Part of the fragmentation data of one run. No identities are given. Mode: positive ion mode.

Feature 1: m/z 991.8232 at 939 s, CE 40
ions <- data.frame(mz = c(88.113, 89.116),
  intensity = c(100, 8))

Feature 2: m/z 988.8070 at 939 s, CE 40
ions <- data.frame(mz = c(88.112, 123.054, 148.186, 392.462, 577.133, 599.044, 664.348, 720.734),
  intensity = c(100, 46, 40, 48, 45, 46, 44, 56))

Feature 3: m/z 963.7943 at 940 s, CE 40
ions <- data.frame(mz = c(88.113, 122.915, 158.048, 213.846, 419.188, 584.297, 597.919),
  intensity = c(100, 55, 54, 59, 59, 63, 59))

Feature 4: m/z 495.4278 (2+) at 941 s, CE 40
ions <- data.frame(mz = c(71.086, 79.055, 81.070, 84.081, 95.086, 102.092, 123.117, 128.107, 283.262, 284.266, 311.294, 312.297, 340.320, 368.352, 495.427, 540.425, 568.456, 679.561),
  intensity = c(2, 2, 22, 12, 6, 37, 23, 2, 29, 2, 27, 2, 24, 22, 100, 7, 6, 2))

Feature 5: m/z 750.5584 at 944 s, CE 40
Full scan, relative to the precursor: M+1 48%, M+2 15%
ions <- data.frame(mz = c(88.113),
  intensity = c(100))

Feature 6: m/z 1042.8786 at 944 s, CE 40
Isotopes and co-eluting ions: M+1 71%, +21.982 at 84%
ions <- data.frame(mz = c(88.113, 184.073),
  intensity = c(100, 7))

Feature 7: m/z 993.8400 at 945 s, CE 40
ions <- data.frame(mz = c(88.113, 89.116),
  intensity = c(100, 8))

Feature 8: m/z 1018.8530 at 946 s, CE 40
ions <- data.frame(mz = c(88.113),
  intensity = c(100))

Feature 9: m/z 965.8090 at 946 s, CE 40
ions <- data.frame(mz = c(74.097, 88.113, 799.402),
  intensity = c(100, 37, 34))

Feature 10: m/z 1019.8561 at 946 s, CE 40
ions <- data.frame(mz = c(88.113, 89.116, 102.128),
  intensity = c(100, 7, 4))

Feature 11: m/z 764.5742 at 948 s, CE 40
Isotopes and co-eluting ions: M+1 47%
ions <- data.frame(mz = c(60.082, 88.113, 102.128),
  intensity = c(10, 2, 100))

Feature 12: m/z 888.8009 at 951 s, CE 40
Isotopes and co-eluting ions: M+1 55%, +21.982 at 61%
ions <- data.frame(mz = c(67.055, 78.092, 79.055, 81.070, 88.112, 95.086, 149.909, 184.073, 216.264, 282.079, 309.786, 393.275, 427.280, 470.859),
  intensity = c(98, 47, 58, 100, 82, 88, 61, 91, 62, 54, 57, 63, 58, 62))

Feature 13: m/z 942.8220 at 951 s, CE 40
ions <- data.frame(mz = c(88.113),
  intensity = c(100))

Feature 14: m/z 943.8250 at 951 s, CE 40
ions <- data.frame(mz = c(88.113, 89.116),
  intensity = c(100, 9))

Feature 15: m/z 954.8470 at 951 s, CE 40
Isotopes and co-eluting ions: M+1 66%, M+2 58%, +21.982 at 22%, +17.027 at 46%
ions <- data.frame(mz = c(74.097, 100.112, 697.518),
  intensity = c(100, 2, 2))

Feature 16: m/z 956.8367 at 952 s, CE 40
ions <- data.frame(mz = c(74.097, 85.102, 102.128),
  intensity = c(10, 17, 100))

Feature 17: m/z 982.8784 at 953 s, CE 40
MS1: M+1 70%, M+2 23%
ions <- data.frame(mz = c(85.102, 102.128),
  intensity = c(16, 100))

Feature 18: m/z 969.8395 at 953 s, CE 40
ions <- data.frame(mz = c(88.113, 89.116),
  intensity = c(100, 9))

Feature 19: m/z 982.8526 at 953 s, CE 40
ions <- data.frame(mz = c(74.097, 85.102, 102.128, 103.131),
  intensity = c(2, 16, 100, 2))

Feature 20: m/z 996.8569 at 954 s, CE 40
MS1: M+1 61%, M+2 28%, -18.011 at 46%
ions <- data.frame(mz = c(88.113, 89.116, 90.092, 116.107),
  intensity = c(100, 16, 2, 23))

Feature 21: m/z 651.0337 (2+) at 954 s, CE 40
ions <- data.frame(mz = c(91.055, 93.070, 95.086, 102.092, 105.070, 117.071, 119.086, 123.117, 145.049, 202.107, 311.294, 312.296, 368.352, 369.353, 394.365, 651.033, 851.628, 852.638),
  intensity = c(14, 12, 26, 95, 11, 7, 7, 40, 14, 32, 99, 24, 100, 23, 7, 78, 16, 23))

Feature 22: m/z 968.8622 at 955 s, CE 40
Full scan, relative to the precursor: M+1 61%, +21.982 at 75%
ions <- data.frame(mz = c(88.113),
  intensity = c(100))

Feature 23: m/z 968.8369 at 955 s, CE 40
ions <- data.frame(mz = c(88.113),
  intensity = c(100))

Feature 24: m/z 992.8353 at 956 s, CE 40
ions <- data.frame(mz = c(88.113),
  intensity = c(100))

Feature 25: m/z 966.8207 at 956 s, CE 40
ions <- data.frame(mz = c(71.086, 74.097, 88.113),
  intensity = c(3, 2, 100))

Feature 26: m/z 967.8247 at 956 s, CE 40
ions <- data.frame(mz = c(67.055, 88.113, 89.116),
  intensity = c(2, 100, 9))

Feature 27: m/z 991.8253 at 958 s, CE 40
ions <- data.frame(mz = c(74.097, 81.070, 83.086, 84.081, 88.112, 102.128, 133.016, 392.175, 489.042, 508.685, 593.395, 603.695, 856.385, 859.010),
  intensity = c(35, 57, 33, 51, 95, 100, 33, 38, 42, 39, 38, 46, 41, 38))

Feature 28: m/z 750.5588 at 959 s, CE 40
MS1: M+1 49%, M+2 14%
ions <- data.frame(mz = c(88.113),
  intensity = c(100))

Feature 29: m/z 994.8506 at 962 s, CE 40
ions <- data.frame(mz = c(71.086, 88.113, 102.128),
  intensity = c(2, 100, 6))

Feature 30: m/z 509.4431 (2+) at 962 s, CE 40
ions <- data.frame(mz = c(71.086, 81.070, 84.081, 88.113, 93.582, 102.092, 104.242, 107.942, 123.117, 196.826, 311.295, 311.325, 368.350, 380.907, 427.323, 509.442, 568.456, 579.452),
  intensity = c(10, 23, 13, 45, 8, 44, 7, 7, 26, 8, 48, 9, 38, 7, 8, 100, 13, 10))

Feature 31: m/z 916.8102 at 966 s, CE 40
ions <- data.frame(mz = c(67.055, 74.097, 81.070, 88.112, 95.086, 109.101, 218.091, 264.270, 588.608, 591.060, 618.552, 619.557, 621.874, 629.770, 636.629, 868.563),
  intensity = c(88, 55, 91, 67, 93, 32, 33, 52, 43, 36, 65, 100, 38, 36, 46, 38))

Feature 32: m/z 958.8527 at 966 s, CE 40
ions <- data.frame(mz = c(74.097, 85.102, 102.128),
  intensity = c(4, 17, 100))

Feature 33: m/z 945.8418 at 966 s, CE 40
ions <- data.frame(mz = c(88.113, 89.116),
  intensity = c(100, 9))

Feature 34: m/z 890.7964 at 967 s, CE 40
ions <- data.frame(mz = c(67.055, 69.070, 154.026, 187.120, 218.143, 218.164, 268.299, 562.589, 608.528),
  intensity = c(53, 60, 40, 40, 37, 39, 100, 66, 41))

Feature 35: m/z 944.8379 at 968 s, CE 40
ions <- data.frame(mz = c(88.113),
  intensity = c(100))

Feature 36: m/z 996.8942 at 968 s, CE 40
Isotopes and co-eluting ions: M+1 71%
ions <- data.frame(mz = c(88.113),
  intensity = c(100))

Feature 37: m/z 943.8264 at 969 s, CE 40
ions <- data.frame(mz = c(79.055, 81.070, 88.113, 95.086, 213.907, 264.268, 265.271, 505.274, 610.381, 760.810, 787.957),
  intensity = c(40, 50, 34, 56, 38, 100, 51, 29, 29, 33, 36))

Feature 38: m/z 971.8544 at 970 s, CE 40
ions <- data.frame(mz = c(88.113, 89.116),
  intensity = c(100, 8))

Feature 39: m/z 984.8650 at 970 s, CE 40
ions <- data.frame(mz = c(74.097, 85.102, 102.128, 184.073),
  intensity = c(3, 20, 100, 2))

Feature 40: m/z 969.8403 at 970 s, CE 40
ions <- data.frame(mz = c(67.055, 74.097, 81.070, 88.113, 95.087, 230.128, 244.215, 268.990, 418.147, 552.260, 673.503, 715.241, 945.925),
  intensity = c(51, 93, 50, 100, 42, 43, 39, 42, 45, 46, 50, 46, 46))

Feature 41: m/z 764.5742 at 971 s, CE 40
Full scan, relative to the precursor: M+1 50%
ions <- data.frame(mz = c(60.082, 102.128),
  intensity = c(8, 100))

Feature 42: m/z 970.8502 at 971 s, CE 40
ions <- data.frame(mz = c(88.113),
  intensity = c(100))

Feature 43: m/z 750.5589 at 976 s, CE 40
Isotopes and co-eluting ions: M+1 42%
ions <- data.frame(mz = c(88.113),
  intensity = c(100))

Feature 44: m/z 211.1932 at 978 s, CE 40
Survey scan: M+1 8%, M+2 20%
ions <- data.frame(mz = c(88.113, 151.112),
  intensity = c(100, 2))

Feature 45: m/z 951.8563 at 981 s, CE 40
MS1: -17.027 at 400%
ions <- data.frame(mz = c(67.055, 69.071, 71.086, 79.055, 81.070, 88.113, 89.116, 91.055, 93.071, 95.086, 109.101, 116.108, 274.200, 605.549, 606.555, 652.535),
  intensity = c(99, 39, 33, 47, 100, 86, 29, 34, 32, 66, 36, 31, 28, 59, 90, 35))

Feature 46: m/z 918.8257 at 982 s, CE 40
ions <- data.frame(mz = c(67.055, 69.071, 71.086, 77.888, 79.055, 81.071, 83.086, 88.112, 91.055, 93.070, 95.086, 97.101, 127.846, 129.070, 143.086, 268.298, 590.622, 720.387),
  intensity = c(87, 49, 36, 30, 40, 60, 30, 100, 52, 41, 41, 37, 32, 30, 37, 71, 62, 37))

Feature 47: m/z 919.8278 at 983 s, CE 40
ions <- data.frame(mz = c(67.055, 161.187, 191.136, 224.751, 265.251, 291.891, 709.788, 714.258, 758.537),
  intensity = c(100, 73, 72, 84, 74, 92, 80, 72, 86))

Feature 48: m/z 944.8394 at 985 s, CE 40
ions <- data.frame(mz = c(67.055, 74.097, 76.019, 81.070, 88.113, 95.086, 102.128, 172.904, 228.936, 423.781, 601.525, 646.580, 647.582, 711.782),
  intensity = c(31, 46, 25, 35, 100, 54, 74, 26, 25, 29, 28, 36, 37, 33))

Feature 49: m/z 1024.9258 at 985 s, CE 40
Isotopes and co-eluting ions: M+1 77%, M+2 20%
ions <- data.frame(mz = c(88.113),
  intensity = c(100))

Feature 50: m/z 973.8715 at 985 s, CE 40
ions <- data.frame(mz = c(88.113, 89.116),
  intensity = c(100, 9))

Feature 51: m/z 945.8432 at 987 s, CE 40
ions <- data.frame(mz = c(67.055, 69.070, 73.954, 81.071, 88.112, 95.086, 176.870, 220.109, 335.341, 389.941, 623.222, 628.695, 822.960),
  intensity = c(66, 40, 25, 55, 100, 61, 34, 32, 33, 34, 36, 37, 33))

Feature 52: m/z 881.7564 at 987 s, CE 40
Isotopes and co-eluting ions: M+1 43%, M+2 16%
ions <- data.frame(mz = c(67.055, 75.946, 81.070, 86.949, 88.112, 98.104, 230.927, 301.789, 394.407, 465.029, 881.750),
  intensity = c(12, 7, 12, 7, 15, 7, 9, 8, 9, 11, 100))

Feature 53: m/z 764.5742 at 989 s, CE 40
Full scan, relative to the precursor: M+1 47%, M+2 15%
ions <- data.frame(mz = c(60.082, 102.128),
  intensity = c(9, 100))

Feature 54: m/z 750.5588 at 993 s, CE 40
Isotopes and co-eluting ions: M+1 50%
ions <- data.frame(mz = c(88.113),
  intensity = c(100))

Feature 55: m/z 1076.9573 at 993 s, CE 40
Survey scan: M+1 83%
ions <- data.frame(mz = c(88.113, 102.128),
  intensity = c(100, 14))

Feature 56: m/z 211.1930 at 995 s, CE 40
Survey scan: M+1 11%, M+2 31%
ions <- data.frame(mz = c(88.113, 151.111),
  intensity = c(100, 4))

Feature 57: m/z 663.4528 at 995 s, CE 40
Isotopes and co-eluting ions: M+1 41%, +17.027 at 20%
ions <- data.frame(mz = c(57.071, 59.061, 67.035, 77.021, 88.112, 91.055, 102.128, 147.117, 233.037, 251.046, 327.077, 383.140, 439.202, 495.265, 544.298, 551.328, 607.390, 663.447),
  intensity = c(40, 4, 3, 3, 8, 7, 4, 9, 6, 13, 100, 65, 76, 62, 3, 76, 58, 14))

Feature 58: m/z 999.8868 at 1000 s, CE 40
ions <- data.frame(mz = c(70.054, 88.112, 145.929, 463.143, 463.881, 607.691, 704.846, 729.386, 790.278),
  intensity = c(73, 100, 80, 71, 69, 85, 71, 84, 79))

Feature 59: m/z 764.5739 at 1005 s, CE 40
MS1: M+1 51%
ions <- data.frame(mz = c(60.082, 102.128),
  intensity = c(9, 100))

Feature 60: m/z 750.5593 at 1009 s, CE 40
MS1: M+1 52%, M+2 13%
ions <- data.frame(mz = c(88.113),
  intensity = c(100))

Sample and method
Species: Mus musculus
Instrument: Thermo Q Exactive Plus Orbitrap
Time: 3 days post-surgery
Material: heart
Genotype: Fgf21 floxed control (wild type)
Treatment: sham surgery (control)
Method: positive ion mode, reversed phase C18
Sample: timepoint: 3 Days
Project: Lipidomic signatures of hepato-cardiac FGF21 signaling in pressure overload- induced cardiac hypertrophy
